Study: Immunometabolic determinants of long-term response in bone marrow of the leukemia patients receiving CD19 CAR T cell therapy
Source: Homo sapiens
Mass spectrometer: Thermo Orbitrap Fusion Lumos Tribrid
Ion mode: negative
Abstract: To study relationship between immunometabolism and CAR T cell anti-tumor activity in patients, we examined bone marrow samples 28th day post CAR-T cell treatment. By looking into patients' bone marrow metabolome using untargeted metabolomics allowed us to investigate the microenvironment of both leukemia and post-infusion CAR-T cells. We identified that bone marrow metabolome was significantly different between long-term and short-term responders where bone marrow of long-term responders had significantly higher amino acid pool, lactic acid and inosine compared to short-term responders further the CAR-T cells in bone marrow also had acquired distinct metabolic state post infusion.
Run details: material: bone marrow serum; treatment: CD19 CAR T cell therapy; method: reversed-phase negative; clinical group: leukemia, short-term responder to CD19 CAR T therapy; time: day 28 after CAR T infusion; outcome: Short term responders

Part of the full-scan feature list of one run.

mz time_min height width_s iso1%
583.2563 7.84 7.9e6 2 36
364.1027 7.91 8.4e6 3 17
415.1977 7.96 3.4e6 2 20
259.0010 7.97 1.3e6 51 9
606.3291 8.11 1.5e6 3 37
613.3599 8.18 2.2e6 2 35
242.1762 8.19 7.7e6 2 15
336.1079 8.19 1.7e6 2 -
353.1607 8.23 8.9e7 2 20
421.1484 8.23 5.2e6 2 21
707.3292 8.23 2.7e6 2 -
177.1285 8.23 2.1e6 2 -
567.3175 8.24 4.0e6 2 34
279.0071 8.25 2.0e6 5 6
313.1196 8.25 1.7e6 2 -
511.2913 8.29 1.6e6 2 26
464.3018 8.30 7.0e6 2 29
448.3072 8.32 8.4e6 2 30
224.0619 8.34 1.7e6 33 -
239.0925 8.36 8.0e6 2 12
246.9811 8.36 4.5e6 5 6
229.1445 8.38 2.3e6 2 -
241.1446 8.40 1.4e6 3 -
313.1196 8.41 2.2e6 2 -
264.9914 8.42 3.3e6 5 6
566.3464 8.45 4.4e6 63 30
392.0999 8.46 3.0e6 2 -
273.0801 8.47 4.9e6 5 13
296.9980 8.47 2.7e6 4 -
581.2408 8.51 3.9e6 2 35
278.9878 8.55 1.4e6 4 -
213.0226 8.57 1.8e6 4 -
207.1026 8.60 3.2e6 3 12
540.3310 8.63 3.7e6 65 -
556.3256 8.65 5.2e6 4 29
240.9906 8.65 2.9e6 4 -
435.1346 8.65 1.8e6 3 -
193.0870 8.65 1.4e6 3 -
291.0074 8.66 1.8e6 47 11
567.3175 8.67 2.1e7 2 34
